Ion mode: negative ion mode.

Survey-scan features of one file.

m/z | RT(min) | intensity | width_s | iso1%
221.160 | 9.17 | 2.2e1 | 6 | -
125.933 | 9.18 | 2.8e1 | 20 | -
511.093 | 9.18 | 2.0e1 | 6 | -
217.864 | 9.18 | 1.3e1 | 4 | -
520.070 | 9.18 | 1.3e1 | 4 | -
262.861 | 9.18 | 1.7e1 | 5 | -
183.017 | 9.19 | 1.0e1 | 4 | -
502.104 | 9.20 | 1.3e1 | 6 | -
112.986 | 9.20 | 1.0e1 | 4 | -
206.976 | 9.21 | 3.0e1 | 17 | -
172.869 | 9.21 | 1.6e1 | 5 | -
118.936 | 9.21 | 1.0e1 | 6 | -
187.856 | 9.22 | 1.5e1 | 4 | -
162.989 | 9.23 | 1.2e1 | 7 | -
236.111 | 9.23 | 2.8e1 | 3 | -
155.877 | 9.23 | 1.0e1 | 3 | -
101.941 | 9.24 | 2.1e1 | 4 | -
134.896 | 9.24 | 1.5e1 | 5 | -
100.935 | 9.25 | 4.7e1 | 18 | -
528.099 | 9.25 | 2.5e1 | 3 | -
113.926 | 9.26 | 8.1e0 | 4 | -
103.920 | 9.27 | 1.9e1 | 6 | -
438.098 | 9.27 | 9.1e0 | 6 | -
134.988 | 9.29 | 1.4e1 | 5 | -
676.025 | 9.29 | 1.0e1 | 3 | -
137.011 | 9.29 | 3.3e1 | 14 | -
368.977 | 9.31 | 1.9e1 | 11 | -
236.109 | 9.32 | 2.4e1 | 5 | -
173.872 | 9.32 | 2.1e1 | 7 | -
112.989 | 9.32 | 1.0e1 | 4 | -
236.105 | 9.33 | 3.2e1 | 6 | -
118.931 | 9.33 | 1.3e1 | 4 | -
171.876 | 9.33 | 9.1e0 | 3 | -
162.982 | 9.34 | 1.3e1 | 8 | -
221.156 | 9.34 | 2.0e1 | 5 | -
502.097 | 9.35 | 1.3e1 | 3 | -
144.925 | 9.38 | 3.9e1 | 12 | -
162.982 | 9.38 | 1.3e1 | 8 | -
190.925 | 9.38 | 1.0e1 | 4 | -
352.864 | 9.39 | 1.3e1 | 4 | -
188.862 | 9.39 | 8.1e0 | 6 | -
221.155 | 9.40 | 1.6e1 | 3 | -
136.895 | 9.40 | 1.0e1 | 7 | -
145.934 | 9.41 | 2.4e1 | 21 | -
171.931 | 9.41 | 8.1e0 | 4 | -
176.850 | 9.41 | 7.1e0 | 4 | -
293.177 | 9.42 | 2.0e1 | 8 | -
100.936 | 9.43 | 4.0e1 | 7 | -
146.941 | 9.43 | 2.4e1 | 12 | -
236.113 | 9.43 | 2.0e1 | 5 | -
216.852 | 9.45 | 7.6e0 | 3 | -
145.931 | 9.45 | 2.1e1 | 5 | -
114.943 | 9.45 | 1.7e1 | 5 | -
113.931 | 9.45 | 9.1e0 | 5 | -
368.981 | 9.46 | 4.8e1 | 10 | -
125.931 | 9.46 | 3.0e1 | 8 | -
262.863 | 9.46 | 1.8e1 | 8 | -
125.881 | 9.46 | 7.5e0 | 5 | -
127.881 | 9.47 | 1.0e1 | 4 | -
103.923 | 9.48 | 1.9e1 | 10 | -
168.993 | 9.48 | 1.2e1 | 3 | -
112.985 | 9.48 | 8.1e0 | 6 | -
117.931 | 9.49 | 3.5e1 | 5 | -
178.989 | 9.49 | 8.7e0 | 4 | -
100.933 | 9.50 | 4.5e1 | 4 | -
125.875 | 9.50 | 1.0e1 | 9 | -
199.861 | 9.53 | 1.2e1 | 5 | -
100.937 | 9.54 | 4.8e1 | 3 | -
137.011 | 9.55 | 4.4e1 | 37 | -
103.924 | 9.56 | 1.9e1 | 28 | -
114.936 | 9.57 | 1.8e1 | 7 | -
134.995 | 9.57 | 1.1e1 | 7 | -
134.900 | 9.58 | 1.7e1 | 3 | -
125.930 | 9.59 | 2.6e1 | 9 | -
101.940 | 9.59 | 2.3e1 | 6 | -
134.896 | 9.59 | 1.5e1 | 7 | -
127.875 | 9.59 | 1.1e1 | 2 | -
135.899 | 9.59 | 8.1e0 | 9 | -
146.939 | 9.60 | 2.5e1 | 7 | -
190.929 | 9.60 | 1.3e1 | 3 | -
162.983 | 9.60 | 1.2e1 | 12 | -
168.989 | 9.60 | 1.1e1 | 3 | -
100.934 | 9.61 | 5.0e1 | 8 | -
187.854 | 9.61 | 1.2e1 | 10 | -
144.925 | 9.61 | 3.4e1 | 14 | -
189.857 | 9.61 | 7.6e0 | 2 | -
145.933 | 9.62 | 2.7e1 | 23 | -
102.951 | 9.63 | 4.2e1 | 33 | -
146.943 | 9.63 | 2.2e1 | 5 | -
173.875 | 9.63 | 1.9e1 | 5 | -
125.934 | 9.64 | 2.6e1 | 6 | -
172.869 | 9.64 | 1.7e1 | 4 | -
429.808 | 9.64 | 1.0e1 | 3 | -
368.981 | 9.66 | 3.8e1 | 4 | -
218.871 | 9.67 | 1.3e1 | 4 | -
190.925 | 9.67 | 1.6e1 | 4 | -
126.934 | 9.67 | 1.1e1 | 5 | -
113.926 | 9.67 | 1.0e1 | 8 | -
188.862 | 9.68 | 9.7e0 | 7 | -
173.926 | 9.68 | 9.1e0 | 4 | -
135.904 | 9.69 | 1.0e1 | 6 | -
123.905 | 9.69 | 7.1e0 | 5 | -
183.018 | 9.70 | 1.2e1 | 4 | -
134.989 | 9.71 | 1.1e1 | 8 | -
171.930 | 9.71 | 8.3e0 | 4 | -
136.901 | 9.71 | 8.1e0 | 4 | -
187.980 | 9.72 | 7.1e0 | 6 | -
190.929 | 9.73 | 1.6e1 | 4 | -
218.872 | 9.73 | 1.5e1 | 3 | -
127.874 | 9.73 | 7.1e0 | 7 | -
171.874 | 9.74 | 8.7e0 | 6 | -
112.987 | 9.74 | 8.1e0 | 4 | -
216.858 | 9.75 | 1.0e1 | 3 | -
206.976 | 9.76 | 2.7e1 | 12 | -
101.935 | 9.76 | 1.7e1 | 7 | -
272.795 | 9.76 | 1.4e1 | 5 | -
217.865 | 9.77 | 9.1e0 | 6 | -
117.932 | 9.78 | 3.2e1 | 14 | -
170.878 | 9.78 | 7.8e0 | 7 | -
199.859 | 9.78 | 2.1e1 | 5 | -
134.991 | 9.78 | 1.4e1 | 5 | -
114.940 | 9.79 | 2.8e1 | 3 | -
262.867 | 9.79 | 1.4e1 | 8 | -
218.876 | 9.79 | 1.1e1 | 3 | -
172.869 | 9.80 | 1.5e1 | 4 | -
101.940 | 9.80 | 1.4e1 | 4 | -
168.993 | 9.81 | 1.1e1 | 5 | -
253.098 | 9.82 | 8.9e0 | 3 | -
127.879 | 9.82 | 7.1e0 | 6 | -
485.280 | 9.83 | 4.9e1 | 4 | -
249.189 | 9.83 | 3.3e1 | 6 | -
144.923 | 9.83 | 3.3e1 | 5 | -
206.979 | 9.83 | 2.2e1 | 10 | -
162.985 | 9.83 | 1.5e1 | 10 | -
171.938 | 9.83 | 9.2e0 | 4 | -
183.020 | 9.85 | 1.3e1 | 5 | -
114.938 | 9.86 | 2.3e1 | 6 | -
129.929 | 9.87 | 8.6e0 | 8 | -
531.286 | 9.89 | 4.9e1 | 5 | -
199.858 | 9.91 | 2.3e1 | 6 | -
532.288 | 9.92 | 1.7e1 | 13 | -
249.186 | 9.95 | 3.4e1 | 3 | -
218.869 | 9.97 | 1.8e1 | 7 | -
145.929 | 9.98 | 2.2e1 | 6 | -
118.931 | 9.98 | 1.5e1 | 2 | -
117.931 | 9.99 | 2.9e1 | 5 | -
100.935 | 10.00 | 5.5e1 | 27 | -
206.976 | 10.00 | 2.2e1 | 2 | -
144.926 | 10.00 | 3.8e1 | 26 | -
173.876 | 10.00 | 3.1e1 | 10 | -
114.940 | 10.00 | 2.1e1 | 5 | -
174.875 | 10.02 | 2.3e1 | 7 | -
102.952 | 10.03 | 4.4e1 | 8 | -
173.871 | 10.03 | 2.5e1 | 7 | -
145.935 | 10.03 | 2.3e1 | 10 | -
178.982 | 10.03 | 1.1e1 | 5 | -
183.014 | 10.04 | 1.4e1 | 6 | -
187.860 | 10.05 | 1.7e1 | 4 | -
262.871 | 10.05 | 1.4e1 | 6 | -
532.280 | 10.05 | 1.3e1 | 4 | -
171.881 | 10.05 | 8.1e0 | 4 | -
112.984 | 10.05 | 1.0e1 | 6 | -
272.794 | 10.07 | 2.4e1 | 8 | -
176.861 | 10.07 | 1.0e1 | 3 | -
117.934 | 10.08 | 3.1e1 | 4 | -
114.938 | 10.08 | 1.9e1 | 6 | -
217.868 | 10.08 | 1.4e1 | 9 | -
249.187 | 10.10 | 2.1e1 | 4 | -
721.362 | 10.11 | 6.4e1 | 6 | -
774.289 | 10.11 | 1.3e1 | 3 | -
101.937 | 10.11 | 1.7e1 | 7 | -
137.012 | 10.12 | 3.3e1 | 7 | -
352.856 | 10.12 | 1.1e1 | 6 | -
134.991 | 10.12 | 1.0e1 | 3 | -
162.988 | 10.13 | 1.8e1 | 5 | -
722.373 | 10.14 | 2.0e1 | 4 | -
262.859 | 10.14 | 1.2e1 | 6 | -
125.931 | 10.16 | 3.7e1 | 67 | -
200.861 | 10.16 | 1.3e1 | 6 | -
183.014 | 10.17 | 1.3e1 | 10 | -
137.010 | 10.18 | 3.4e1 | 18 | -
145.931 | 10.18 | 2.1e1 | 9 | -
114.936 | 10.19 | 1.7e1 | 14 | -
103.923 | 10.20 | 2.0e1 | 7 | -
199.864 | 10.20 | 1.7e1 | 3 | -
584.203 | 10.21 | 9.1e0 | 4 | -
262.865 | 10.22 | 1.5e1 | 6 | -
178.983 | 10.22 | 1.2e1 | 3 | -
249.189 | 10.23 | 2.8e1 | 6 | -
188.863 | 10.24 | 8.1e0 | 3 | -
270.801 | 10.24 | 7.6e0 | 4 | -
162.988 | 10.25 | 1.4e1 | 6 | -
126.936 | 10.25 | 1.0e1 | 7 | -
102.950 | 10.26 | 3.8e1 | 26 | -
134.990 | 10.26 | 1.1e1 | 5 | -
101.951 | 10.27 | 9.2e0 | 7 | -
368.976 | 10.29 | 1.0e1 | 4 | -
273.795 | 10.29 | 7.1e0 | 6 | -
113.932 | 10.31 | 1.0e1 | 3 | -
136.890 | 10.31 | 7.1e0 | 6 | -
128.932 | 10.32 | 1.0e1 | 4 | -
272.791 | 10.33 | 1.3e1 | 4 | -
134.898 | 10.33 | 2.0e1 | 20 | -
217.869 | 10.33 | 1.5e1 | 4 | -
187.860 | 10.35 | 2.0e1 | 5 | -
101.929 | 10.35 | 1.4e1 | 4 | -
144.926 | 10.37 | 4.5e1 | 13 | -
137.009 | 10.37 | 3.0e1 | 3 | -
114.940 | 10.37 | 2.1e1 | 6 | -
290.800 | 10.37 | 8.1e0 | 4 | -
206.975 | 10.38 | 3.1e1 | 17 | -
146.943 | 10.38 | 2.6e1 | 9 | -
174.871 | 10.38 | 2.0e1 | 3 | -
721.378 | 10.41 | 3.8e1 | 6 | -
103.925 | 10.41 | 1.8e1 | 17 | -
118.993 | 10.41 | 9.1e0 | 8 | -
136.900 | 10.43 | 8.1e0 | 6 | -
162.983 | 10.44 | 1.6e1 | 4 | -
722.364 | 10.44 | 2.3e1 | 4 | -
173.876 | 10.44 | 2.2e1 | 18 | -
287.793 | 10.44 | 1.3e1 | 4 | -
127.933 | 10.44 | 8.1e0 | 5 | -
190.926 | 10.45 | 1.3e1 | 5 | -
677.372 | 10.45 | 1.0e1 | 6 | -
171.874 | 10.45 | 7.1e0 | 5 | -
200.863 | 10.46 | 1.2e1 | 9 | -
134.990 | 10.47 | 1.3e1 | 12 | -
262.866 | 10.47 | 9.1e0 | 3 | -
721.370 | 10.48 | 5.8e1 | 11 | -
144.927 | 10.48 | 4.3e1 | 4 | -
117.931 | 10.48 | 4.2e1 | 23 | -
187.854 | 10.48 | 1.6e1 | 8 | -
101.945 | 10.48 | 1.5e1 | 5 | -
675.360 | 10.49 | 7.5e1 | 16 | 40
216.856 | 10.49 | 1.4e1 | 8 | -
206.971 | 10.50 | 2.2e1 | 5 | -
114.938 | 10.51 | 2.7e1 | 17 | -
272.797 | 10.52 | 1.9e1 | 5 | -
125.877 | 10.52 | 1.0e1 | 5 | -
135.906 | 10.52 | 9.8e0 | 5 | -
113.927 | 10.53 | 1.0e1 | 3 | -
721.355 | 10.54 | 4.5e1 | 5 | -
190.930 | 10.54 | 1.1e1 | 5 | -
145.932 | 10.55 | 2.1e1 | 6 | -
178.986 | 10.55 | 8.1e0 | 4 | -
102.950 | 10.58 | 3.2e1 | 6 | -
183.014 | 10.58 | 9.1e0 | 5 | -
146.941 | 10.59 | 2.5e1 | 11 | -
128.931 | 10.59 | 7.1e0 | 5 | -
162.984 | 10.60 | 1.8e1 | 8 | -
217.861 | 10.60 | 1.3e1 | 7 | -
144.927 | 10.62 | 3.0e1 | 6 | -
174.870 | 10.64 | 2.3e1 | 6 | -
218.872 | 10.65 | 1.8e1 | 12 | -
112.988 | 10.65 | 1.2e1 | 10 | -
137.010 | 10.67 | 3.6e1 | 9 | -
101.940 | 10.68 | 2.4e1 | 6 | -
118.996 | 10.68 | 1.0e1 | 3 | -
103.922 | 10.69 | 1.7e1 | 20 | -
178.983 | 10.69 | 1.5e1 | 10 | -
190.931 | 10.69 | 1.3e1 | 4 | -
125.880 | 10.69 | 1.2e1 | 6 | -
136.893 | 10.69 | 1.2e1 | 3 | -
198.874 | 10.69 | 7.1e0 | 3 | -
173.876 | 10.70 | 2.4e1 | 10 | -
144.923 | 10.71 | 3.1e1 | 4 | -
187.852 | 10.71 | 1.2e1 | 6 | -
171.935 | 10.72 | 7.1e0 | 5 | -
183.016 | 10.74 | 1.2e1 | 7 | -
117.932 | 10.76 | 4.2e1 | 17 | -
154.941 | 10.77 | 1.0e1 | 5 | -
187.856 | 10.78 | 1.8e1 | 5 | -
162.988 | 10.78 | 1.2e1 | 7 | -
174.878 | 10.80 | 2.2e1 | 6 | -
206.977 | 10.80 | 2.1e1 | 9 | -
134.994 | 10.80 | 1.4e1 | 5 | -
101.936 | 10.81 | 2.0e1 | 6 | -
114.937 | 10.83 | 2.5e1 | 12 | -
200.855 | 10.83 | 1.3e1 | 8 | -
137.013 | 10.84 | 3.0e1 | 6 | -
215.865 | 10.84 | 8.7e0 | 6 | -
183.024 | 10.85 | 1.0e1 | 6 | -
137.010 | 10.86 | 3.5e1 | 28 | -
134.898 | 10.86 | 1.5e1 | 3 | -
178.982 | 10.87 | 1.0e1 | 4 | -
173.941 | 10.88 | 8.3e0 | 6 | -
418.977 | 10.88 | 2.6e1 | 18 | -
172.866 | 10.88 | 2.2e1 | 5 | -
174.870 | 10.88 | 2.1e1 | 7 | -
118.995 | 10.88 | 1.1e1 | 16 | -
134.901 | 10.89 | 1.7e1 | 4 | -
216.856 | 10.90 | 1.7e1 | 3 | -
262.864 | 10.92 | 1.7e1 | 10 | -
112.988 | 10.92 | 1.3e1 | 7 | -
272.796 | 10.93 | 2.1e1 | 5 | -
162.988 | 10.94 | 1.0e1 | 5 | -
218.873 | 10.96 | 1.1e1 | 4 | -
118.900 | 10.98 | 9.1e0 | 3 | -
101.936 | 10.98 | 2.0e1 | 5 | -
144.924 | 11.00 | 3.8e1 | 15 | -
125.929 | 11.00 | 3.2e1 | 10 | -
297.155 | 11.00 | 1.3e1 | 6 | -
134.993 | 11.00 | 8.0e0 | 4 | -
114.940 | 11.01 | 1.5e1 | 5 | -
178.980 | 11.04 | 1.0e1 | 7 | -
134.897 | 11.06 | 2.5e1 | 10 | -
101.939 | 11.07 | 1.5e1 | 4 | -
173.877 | 11.09 | 2.4e1 | 3 | -
262.869 | 11.09 | 1.2e1 | 8 | -
173.931 | 11.09 | 7.1e0 | 6 | -
146.940 | 11.10 | 2.0e1 | 5 | -
135.900 | 11.10 | 8.1e0 | 5 | -
103.920 | 11.11 | 1.1e1 | 8 | -
176.865 | 11.11 | 7.2e0 | 7 | -
118.930 | 11.12 | 1.4e1 | 6 | -
112.988 | 11.14 | 1.3e1 | 7 | -
125.872 | 11.14 | 8.7e0 | 4 | -
145.931 | 11.16 | 2.2e1 | 18 | -
272.795 | 11.16 | 2.0e1 | 6 | -
216.857 | 11.17 | 1.7e1 | 4 | -
136.896 | 11.17 | 1.1e1 | 4 | -
199.857 | 11.18 | 2.2e1 | 5 | -
174.873 | 11.18 | 2.1e1 | 8 | -
187.855 | 11.18 | 1.8e1 | 13 | -
405.269 | 11.18 | 1.2e1 | 4 | -
272.791 | 11.20 | 2.9e1 | 4 | -
101.941 | 11.20 | 1.7e1 | 6 | -
485.276 | 11.20 | 1.3e1 | 6 | -
112.985 | 11.20 | 1.1e1 | 6 | -
218.869 | 11.20 | 1.1e1 | 4 | -
134.992 | 11.20 | 1.2e1 | 8 | -
201.863 | 11.21 | 9.1e0 | 4 | -
125.878 | 11.22 | 1.3e1 | 3 | -
114.939 | 11.24 | 2.0e1 | 17 | -
118.991 | 11.24 | 8.1e0 | 7 | -
103.921 | 11.25 | 1.9e1 | 17 | -
117.930 | 11.26 | 4.9e1 | 29 | -
144.927 | 11.26 | 4.4e1 | 27 | -
172.868 | 11.26 | 1.9e1 | 3 | -
216.854 | 11.26 | 1.9e1 | 3 | -
199.856 | 11.27 | 2.5e1 | 5 | -
217.866 | 11.27 | 1.0e1 | 5 | -
118.933 | 11.28 | 1.5e1 | 6 | -
559.304 | 11.28 | 1.5e1 | 3 | -
288.784 | 11.28 | 7.4e0 | 5 | -
112.986 | 11.30 | 1.2e1 | 10 | -
178.978 | 11.30 | 1.0e1 | 6 | -
127.941 | 11.31 | 1.0e1 | 3 | -
134.898 | 11.31 | 2.5e1 | 10 | -
145.934 | 11.31 | 1.6e1 | 8 | -
190.930 | 11.31 | 8.1e0 | 7 | -
200.859 | 11.34 | 1.7e1 | 9 | -
187.978 | 11.34 | 8.1e0 | 6 | -
102.950 | 11.35 | 3.2e1 | 12 | -
118.994 | 11.35 | 1.4e1 | 7 | -
173.875 | 11.37 | 2.2e1 | 4 | -
172.865 | 11.37 | 2.1e1 | 3 | -
146.937 | 11.37 | 2.1e1 | 5 | -
216.860 | 11.37 | 2.4e1 | 5 | -
171.932 | 11.37 | 7.4e0 | 11 | -
206.979 | 11.38 | 1.5e1 | 7 | -
171.867 | 11.38 | 1.0e1 | 5 | -
113.933 | 11.38 | 9.4e0 | 7 | -
174.871 | 11.39 | 2.5e1 | 12 | -
287.778 | 11.39 | 1.1e1 | 7 | -
183.014 | 11.39 | 1.1e1 | 4 | -
699.358 | 11.41 | 9.1e0 | 4 | -
217.863 | 11.43 | 1.6e1 | 5 | -
505.265 | 11.43 | 1.3e1 | 4 | -
146.938 | 11.44 | 2.2e1 | 14 | -
134.893 | 11.44 | 1.5e1 | 3 | -
173.874 | 11.46 | 2.1e1 | 5 | -
190.930 | 11.46 | 1.0e1 | 6 | -
297.158 | 11.47 | 2.0e1 | 6 | -
277.143 | 11.47 | 1.3e1 | 3 | -
114.940 | 11.48 | 1.9e1 | 6 | -
178.976 | 11.48 | 1.2e1 | 6 | -
134.990 | 11.48 | 1.2e1 | 10 | -
368.975 | 11.49 | 1.0e1 | 7 | -
272.800 | 11.50 | 2.3e1 | 5 | -
171.872 | 11.50 | 1.1e1 | 10 | -
144.924 | 11.51 | 3.7e1 | 10 | -
188.854 | 11.51 | 8.1e0 | 5 | -
145.930 | 11.52 | 2.8e1 | 11 | -
112.991 | 11.52 | 1.1e1 | 10 | -
218.871 | 11.53 | 1.4e1 | 5 | -
112.986 | 11.53 | 1.2e1 | 5 | -
101.939 | 11.55 | 1.8e1 | 13 | -
189.856 | 11.55 | 1.0e1 | 3 | -
146.941 | 11.56 | 1.5e1 | 5 | -
270.868 | 11.56 | 7.1e0 | 3 | -
311.169 | 11.57 | 1.0e1 | 4 | -
118.934 | 11.58 | 1.7e1 | 4 | -
175.872 | 11.58 | 1.0e1 | 5 | -
137.010 | 11.59 | 3.5e1 | 2 | -
173.874 | 11.60 | 1.8e1 | 5 | -
505.246 | 11.60 | 1.3e1 | 7 | -
513.293 | 11.60 | 1.1e1 | 4 | -
187.976 | 11.61 | 7.1e0 | 5 | -
218.875 | 11.62 | 1.0e1 | 3 | -
